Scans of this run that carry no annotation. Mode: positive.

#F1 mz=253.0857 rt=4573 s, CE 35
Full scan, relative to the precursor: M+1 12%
103.060	3
106.940	2
123.045	2
128.955	11
150.970	100
152.001	4
167.100	2
169.034	3
179.070	3
182.115	3
194.988	2
197.106	7
217.186	9
225.158	10
235.182	14
238.190	14
239.224	3

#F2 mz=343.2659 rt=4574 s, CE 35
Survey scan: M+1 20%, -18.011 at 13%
325.195	100

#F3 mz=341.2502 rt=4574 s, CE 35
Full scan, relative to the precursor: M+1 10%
121.067	4
135.094	4
247.176	6
323.282	100

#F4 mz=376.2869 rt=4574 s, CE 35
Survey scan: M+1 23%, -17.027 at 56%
124.940	15
152.125	12
152.840	16
208.788	7
213.833	12
222.276	13
224.867	10
226.965	7
228.785	9
237.260	7
255.223	17
269.312	15
275.228	11
287.174	17
316.309	25
317.297	20
319.220	9
325.053	9
327.132	58
330.294	12
331.259	7
334.077	8
340.913	100
344.782	13
345.817	9
347.990	16
358.150	93
359.091	66

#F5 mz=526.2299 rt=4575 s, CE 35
184.182	8
192.096	7
243.192	8
266.008	7
270.018	13
292.222	7
295.257	8
312.660	20
336.195	14
355.167	8
385.849	7
394.227	15
398.144	19
409.193	9
430.861	9
436.425	14
455.534	8
466.451	11
467.354	9
468.262	47
482.576	15
485.077	10
490.331	44
495.373	7
496.228	7
507.354	17
508.471	100
509.326	39

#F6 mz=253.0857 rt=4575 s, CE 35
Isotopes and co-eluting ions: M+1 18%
115.019	2
123.009	2
128.972	14
151.057	100
152.050	4
165.079	3
167.020	4
175.044	2
177.142	3
179.118	3
185.064	2
195.000	7
197.035	7
207.041	2
217.189	11
225.172	13
235.135	17
238.124	19

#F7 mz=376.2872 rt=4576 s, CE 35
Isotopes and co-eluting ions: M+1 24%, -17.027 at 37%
118.999	5
154.971	5
161.150	11
166.902	14
170.953	8
192.166	5
228.887	12
236.130	27
243.150	11
255.974	15
267.159	11
284.841	9
288.861	13
291.224	8
325.382	33
327.225	7
333.151	17
334.879	4
341.404	10
344.945	28
348.346	12
358.237	100
359.281	34
360.133	9

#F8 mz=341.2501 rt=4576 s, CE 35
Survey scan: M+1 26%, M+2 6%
108.985	3
121.099	4
135.012	3
149.069	2
161.019	2
231.207	2
305.304	4
323.234	100

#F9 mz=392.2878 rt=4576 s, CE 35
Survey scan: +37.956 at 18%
123.035	7
125.122	4
148.861	100
149.934	35
152.044	8
167.004	32
167.925	7
207.159	5
237.250	5
245.072	4
261.103	3
271.199	4
276.266	5
280.003	45
281.279	5
300.945	6
305.186	8
316.711	6
329.093	3
331.855	15
336.093	3
337.269	3
343.226	11
345.871	8
351.196	3
357.086	12
360.991	11
375.283	10

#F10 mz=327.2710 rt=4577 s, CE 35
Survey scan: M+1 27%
137.025	9
137.880	2
153.153	2
155.913	2
163.103	2
174.888	5
176.933	2
183.102	3
187.083	3
197.022	9
228.959	6
250.868	18
252.902	34
255.092	9
267.088	2
270.751	5
283.151	8
284.711	3
287.080	5
287.909	8
293.081	6
295.193	6
297.337	12
305.667	2
311.205	100
312.099	13
320.180	3
320.922	4

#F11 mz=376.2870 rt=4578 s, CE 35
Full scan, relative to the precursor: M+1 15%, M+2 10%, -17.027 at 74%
112.850	5
133.020	9
141.054	4
150.968	6
157.070	10
169.058	6
171.155	4
184.795	6
228.954	5
250.034	6
261.986	9
274.187	7
286.166	6
299.333	11
310.783	8
312.677	7
316.074	15
327.365	4
328.978	7
329.682	7
331.020	6
340.054	4
341.001	30
347.651	5
356.138	15
358.275	100
359.097	64
361.904	16

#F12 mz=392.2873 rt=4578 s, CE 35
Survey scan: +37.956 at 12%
148.901	100
150.077	33
152.979	3
166.964	19
168.185	7
171.142	3
179.082	6
194.210	4
202.807	5
207.017	5
250.200	3
261.135	9
261.917	5
279.283	12
280.103	22
314.317	4
322.903	3
334.345	7
336.018	7
343.149	13
346.137	5
354.885	6
356.350	4
361.180	8
362.305	5
373.829	10
375.311	7
376.354	5

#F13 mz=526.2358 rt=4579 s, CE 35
193.239	12
203.170	12
218.953	13
224.265	10
236.921	10
242.104	13
267.159	13
289.228	10
309.148	21
323.123	13
329.130	16
354.185	10
365.969	12
367.321	14
382.417	21
410.107	36
424.421	42
439.195	25
463.493	11
466.008	19
467.277	47
477.418	14
481.035	10
490.174	13
490.969	39
507.348	16
508.183	100
509.229	88

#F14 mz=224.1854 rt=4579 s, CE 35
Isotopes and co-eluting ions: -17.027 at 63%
182.954	100
200.838	6
207.040	52
208.085	5

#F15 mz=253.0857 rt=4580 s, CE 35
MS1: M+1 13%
104.045	6
122.937	4
124.032	6
129.094	2
129.864	3
139.892	3
142.058	2
145.123	2
150.999	100
152.006	63
167.955	2
170.160	5
177.024	5
178.172	4
181.128	2
184.226	2
190.229	3
192.160	3
208.052	2
211.170	3
218.230	13
226.191	19
230.951	4
235.102	7
236.212	44
237.140	12
238.061	4
239.113	18

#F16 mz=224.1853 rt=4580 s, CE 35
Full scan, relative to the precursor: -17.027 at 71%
178.121	2
180.044	2
182.828	100
200.817	6
206.973	52
208.080	7

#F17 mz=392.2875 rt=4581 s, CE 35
123.047	4
126.147	7
149.014	100
150.031	54
166.950	17
179.220	6
185.106	5
195.148	3
206.217	3
214.935	3
236.277	4
239.304	5
261.152	10
261.803	6
285.227	5
310.053	4
315.091	12
341.163	4
346.065	14
348.679	3
349.749	9
350.984	6
356.861	8
358.437	3
365.321	5
368.746	4
372.281	4
375.309	5

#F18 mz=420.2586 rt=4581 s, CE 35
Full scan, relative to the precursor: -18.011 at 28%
123.089	18
127.144	34
149.025	14
154.979	19
171.057	19
180.933	14
183.074	18
235.053	12
251.886	19
264.853	16
274.987	17
284.764	26
339.311	22
342.138	24
344.315	15
348.279	21
352.978	19
357.683	32
363.374	24
367.421	16
371.201	14
376.677	46
379.342	32
385.305	12
396.965	14
402.420	100
403.189	65
404.206	14

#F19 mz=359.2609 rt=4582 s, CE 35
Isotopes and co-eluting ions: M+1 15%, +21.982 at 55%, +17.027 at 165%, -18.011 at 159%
136.918	4
251.106	15
261.217	3
265.211	2
271.266	4
273.220	2
285.082	5
305.143	3
310.265	4
312.761	3
314.985	4
331.115	2
332.907	3
341.231	100
342.159	2
349.843	6

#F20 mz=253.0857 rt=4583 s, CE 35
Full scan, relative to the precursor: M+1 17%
102.995	4
123.126	11
129.029	14
130.037	6
150.934	100
151.935	67
153.061	11
167.201	4
169.129	3
171.045	4
180.026	6
183.018	4
186.095	10
190.223	4
195.189	9
197.086	7
208.128	3
212.106	11
213.106	5
218.086	11
221.238	4
225.243	3
226.245	16
235.140	6
236.167	37
237.153	29
239.179	16
253.086	66

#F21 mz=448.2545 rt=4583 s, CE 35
152.948	11
163.197	11
168.875	10
178.786	30
234.981	26
236.273	11
267.119	21
332.127	10
343.077	9
353.235	11
354.433	15
359.374	9
368.270	29
376.743	9
388.338	16
389.360	45
390.284	12
394.039	27
395.198	16
397.368	23
399.163	29
401.364	16
402.055	11
410.877	23
412.211	25
430.369	100
431.205	11
431.987	33

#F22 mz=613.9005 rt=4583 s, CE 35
251.196	85
291.287	34
293.284	32
295.220	60
351.359	54
354.248	47
357.430	40
383.317	32
408.159	31
423.237	100
425.315	47
439.116	47
441.145	70
449.227	60
449.934	45
453.273	33
469.359	52
481.173	41
482.671	74
484.436	79
492.531	31
499.090	36
539.246	57
540.104	42
553.648	50
565.106	46
567.321	55
595.008	99

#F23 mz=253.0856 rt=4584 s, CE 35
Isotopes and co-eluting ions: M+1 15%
93.060	6
95.001	7
97.953	7
101.929	4
106.053	5
120.949	12
124.036	8
129.077	11
129.931	15
146.994	4
149.929	4
151.049	100
152.053	67
152.960	6
166.859	7
168.057	6
177.025	9
182.852	5
193.193	5
195.142	4
208.215	12
210.051	6
218.123	7
226.282	38
236.153	66
237.219	43
238.215	7
238.974	27

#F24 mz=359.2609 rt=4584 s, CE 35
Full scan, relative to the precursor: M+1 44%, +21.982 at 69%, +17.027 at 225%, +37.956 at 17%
120.857	4
122.954	2
133.133	2
149.113	4
151.036	3
191.243	7
196.910	6
203.815	4
211.026	2
235.003	4
245.953	2
247.053	7
251.178	13
253.201	4
261.172	3
265.194	9
269.141	3
271.203	10
299.109	3
312.961	4
315.278	5
323.170	9
341.144	100
341.913	5
345.278	2

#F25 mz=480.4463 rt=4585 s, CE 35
166.209	6
167.003	7
181.886	7
207.186	7
267.154	6
269.942	8
278.042	6
281.199	7
283.025	7
307.237	12
309.215	6
312.298	11
318.296	6
329.198	14
337.849	7
358.925	8
392.310	7
406.017	8
420.246	8
421.973	12
426.955	12
437.502	7
450.370	12
451.008	9
459.683	7
461.028	6
462.285	100
463.270	31

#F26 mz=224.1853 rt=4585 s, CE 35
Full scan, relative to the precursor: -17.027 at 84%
178.031	3
182.836	100
200.780	5
206.199	6
207.073	53
208.122	5

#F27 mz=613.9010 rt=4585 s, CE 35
219.154	13
295.126	18
304.962	20
309.169	29
311.213	18
326.195	11
335.218	12
337.230	16
341.130	10
351.243	31
358.101	13
363.370	20
409.415	11
439.323	56
441.939	15
466.571	10
471.065	11
498.330	18
500.387	21
525.276	9
539.169	36
553.492	34
555.258	10
564.049	13
577.820	44
585.394	10
595.441	100
596.402	14

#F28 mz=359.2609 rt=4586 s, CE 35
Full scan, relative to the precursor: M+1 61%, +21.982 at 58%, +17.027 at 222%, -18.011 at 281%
121.089	5
169.006	2
173.047	2
197.074	3
223.224	2
233.192	3
247.255	6
267.140	2
271.115	4
273.183	2
285.333	4
313.266	7
314.148	5
323.173	14
340.148	5
341.199	100
342.086	3

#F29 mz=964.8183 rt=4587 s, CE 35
576.642	20
638.642	17
795.837	27
832.683	29
851.040	12
932.683	13
946.982	100

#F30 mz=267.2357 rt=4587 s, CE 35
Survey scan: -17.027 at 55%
84.951	4
97.089	5
109.117	12
111.126	6
112.994	6
120.984	7
123.016	37
132.839	4
137.035	5
139.049	5
147.044	6
149.073	7
150.999	5
169.053	19
191.128	4
197.146	5
203.174	10
205.125	6
207.237	10
209.043	31
211.213	4
221.141	25
225.188	6
235.095	4
239.192	12
249.133	100
249.951	9
251.109	22

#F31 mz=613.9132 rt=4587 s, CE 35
208.833	78
230.913	52
248.245	38
255.120	35
277.145	44
322.984	23
339.280	79
349.174	24
352.071	38
357.700	50
383.386	30
395.105	36
423.364	70
439.257	29
443.987	53
453.390	39
455.785	33
482.195	21
518.477	45
525.374	30
539.518	41
544.160	29
553.295	32
559.672	48
577.732	100
595.595	69
596.379	90
604.329	41

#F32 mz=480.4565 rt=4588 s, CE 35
194.180	14
195.094	11
237.223	14
252.235	11
267.046	10
277.279	11
285.260	9
290.999	18
307.201	18
352.338	9
362.104	9
380.665	11
390.299	25
393.453	8
417.164	32
420.275	14
423.871	12
434.491	9
436.180	16
437.232	12
438.247	11
441.963	13
442.923	12
445.812	17
448.247	15
462.215	100
463.212	76
471.272	17

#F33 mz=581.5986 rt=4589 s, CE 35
207.056	25
235.274	15
249.269	15
265.210	14
267.276	10
279.185	13
327.196	20
335.351	47
355.664	12
357.196	11
363.187	21
365.189	13
375.344	22
379.257	11
407.278	12
441.436	12
451.487	10
463.302	20
465.674	11
481.464	38
494.391	22
507.247	18
521.566	21
523.350	34
526.755	12
536.018	18
545.702	15
563.288	100

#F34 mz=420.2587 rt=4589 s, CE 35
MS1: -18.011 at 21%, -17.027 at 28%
122.888	20
129.025	20
175.140	19
195.139	12
232.208	13
232.975	14
235.224	33
242.836	16
285.066	13
288.104	12
310.264	12
311.181	17
315.216	44
318.043	12
330.403	19
347.202	15
353.390	13
356.983	28
362.427	40
363.386	13
364.142	17
369.330	19
379.002	15
385.100	43
389.296	18
402.330	100
403.300	33
406.124	15

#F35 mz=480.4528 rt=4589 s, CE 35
163.052	7
277.114	15
288.997	6
306.264	10
334.144	8
349.309	12
350.114	7
363.731	7
364.374	10
365.653	7
367.235	8
383.183	6
388.697	7
398.976	13
402.029	21
406.696	6
407.436	11
411.152	8
419.724	20
420.428	32
423.012	19
427.043	9
437.433	10
438.966	6
445.211	13
448.434	13
462.517	100
463.565	11

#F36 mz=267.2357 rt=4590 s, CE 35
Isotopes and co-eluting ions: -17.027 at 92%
94.920	7
97.020	8
109.050	7
121.061	5
122.991	21
137.073	5
146.978	11
151.153	11
163.075	5
165.153	14
167.102	6
169.072	19
171.138	4
185.117	10
187.047	5
197.118	8
203.174	8
207.061	9
209.192	21
221.202	16
225.995	6
231.098	10
239.176	20
249.132	100
250.137	8
251.102	20
252.122	5
255.269	5

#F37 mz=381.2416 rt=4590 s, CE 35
161.153	3
181.049	3
207.102	2
233.249	2
237.219	3
250.989	2
269.155	2
275.026	3
282.972	2
307.359	4
317.345	2
321.145	4
323.057	8
335.304	3
351.091	3
363.237	100
364.279	5

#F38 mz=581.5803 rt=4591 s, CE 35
249.207	9
253.047	26
263.321	11
291.321	9
294.972	8
337.314	9
357.435	9
377.283	15
392.967	20
407.184	13
412.825	8
423.310	10
435.114	10
438.449	10
451.029	11
453.657	16
461.392	10
465.240	8
489.274	18
507.351	11
521.388	39
523.358	36
534.719	22
545.937	10
549.338	21
551.420	7
558.633	12
563.256	100

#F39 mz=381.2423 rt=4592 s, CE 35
178.940	2
185.216	2
209.210	3
237.103	3
239.208	2
281.183	5
307.199	2
321.223	6
323.281	7
335.313	3
353.215	3
363.271	100
364.147	3

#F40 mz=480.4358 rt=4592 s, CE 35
159.033	6
164.951	5
178.129	7
181.054	6
182.881	13
193.135	7
249.194	8
277.248	5
315.314	5
320.268	20
334.363	27
335.270	11
347.301	12
374.305	8
393.263	20
395.069	5
420.982	7
423.356	17
424.042	10
426.483	15
434.087	7
436.364	5
439.256	6
443.852	5
444.971	35
462.140	100
463.056	37
464.170	8

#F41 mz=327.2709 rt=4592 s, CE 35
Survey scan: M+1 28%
95.095	2
98.109	3
129.067	2
131.176	2
142.977	4
144.003	5
146.096	3
170.195	2
213.237	3
214.194	3
228.066	4
249.160	3
250.279	8
279.136	4
282.284	4
292.291	4
293.008	2
296.915	4
300.197	3
310.213	100
311.117	9

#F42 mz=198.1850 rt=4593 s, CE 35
66.974	19
68.934	38
71.909	26
78.975	18
80.998	65
82.987	100
84.932	5
86.015	28
93.039	39
95.011	37
97.032	81
98.949	8
99.992	24
106.959	53
109.031	17
110.973	42
113.963	30
120.992	59
125.081	16
128.099	24
135.076	10
139.050	15
142.120	10
156.142	16
156.975	8
163.138	10
180.130	20
181.130	6

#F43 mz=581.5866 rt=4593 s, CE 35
195.205	23
209.103	17
235.228	20
248.875	20
281.303	35
287.195	17
321.228	29
329.338	24
334.162	33
335.242	24
337.302	25
365.326	28
407.366	17
445.242	37
447.495	20
475.314	66
493.279	26
495.347	36
517.525	15
520.551	34
521.418	100
523.470	41
524.801	26
537.158	34
545.401	34
549.473	41
554.302	28
563.538	73

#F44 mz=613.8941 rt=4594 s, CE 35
237.802	26
248.964	25
278.216	32
281.253	40
311.279	31
353.328	42
358.003	27
364.993	78
366.139	24
367.261	26
407.247	68
418.396	44
425.451	60
435.253	30
439.330	27
465.269	100
481.267	28
508.851	48
522.831	65
525.416	30
538.971	44
553.562	35
555.493	40
567.060	38
577.465	40
579.422	26
587.810	30
596.158	71

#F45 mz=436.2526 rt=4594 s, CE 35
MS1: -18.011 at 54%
153.068	7
187.102	7
190.902	16
201.034	6
202.992	7
249.972	8
284.110	8
294.200	6
296.273	9
309.945	10
327.936	5
335.029	6
338.211	14
346.136	6
347.251	11
374.122	9
376.321	23
378.419	46
379.300	17
383.209	5
386.929	25
389.918	14
391.429	17
400.198	37
401.144	12
417.055	17
418.327	100
426.800	6

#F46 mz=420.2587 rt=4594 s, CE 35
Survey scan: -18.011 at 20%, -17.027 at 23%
152.979	15
156.892	30
160.938	12
182.955	10
185.094	7
207.203	13
223.084	13
225.123	10
292.342	15
293.197	11
303.835	8
315.379	15
329.653	7
343.420	11
353.100	7
356.249	43
357.072	20
358.357	7
361.223	37
361.931	21
369.163	22
370.823	18
378.878	14
383.091	11
384.893	55
389.200	26
402.233	100
403.195	78

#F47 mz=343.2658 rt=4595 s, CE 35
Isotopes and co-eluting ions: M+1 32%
307.208	4
325.239	100

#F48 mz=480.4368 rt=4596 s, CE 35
153.071	8
179.003	7
197.897	11
219.808	10
230.208	9
264.244	6
289.053	10
290.829	9
300.234	6
308.242	10
324.110	8
325.900	11
371.953	9
391.670	7
393.414	20
405.103	11
406.372	17
417.234	7
418.426	7
423.371	21
427.237	7
434.412	11
436.392	24
444.941	31
459.478	10
462.269	100
463.265	53
471.450	20

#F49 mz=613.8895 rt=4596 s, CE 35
197.122	23
249.056	43
251.000	28
253.182	32
264.159	23
266.320	18
283.340	28
299.304	18
300.145	18
309.170	27
365.173	34
373.146	18
425.200	56
441.316	47
449.252	25
481.094	28
483.185	40
500.168	17
504.198	27
525.443	61
539.474	57
553.180	17
555.196	18
568.591	58
581.820	17
587.327	18
595.332	100
596.365	32

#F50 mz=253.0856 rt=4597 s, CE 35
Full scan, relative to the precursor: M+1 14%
103.000	2
123.002	2
128.984	10
151.044	100
152.016	2
154.864	3
167.033	4
169.014	4
179.160	4
185.047	3
193.187	3
195.121	2
197.107	8
217.145	4
225.101	12
235.279	15
238.110	13
239.087	2

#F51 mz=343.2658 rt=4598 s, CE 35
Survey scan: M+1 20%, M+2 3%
307.130	4
325.203	100

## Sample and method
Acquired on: LTQ-FT (Thermo Fisher Scientific)
This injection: blank injection
Study: LC-MS analysis of parsley
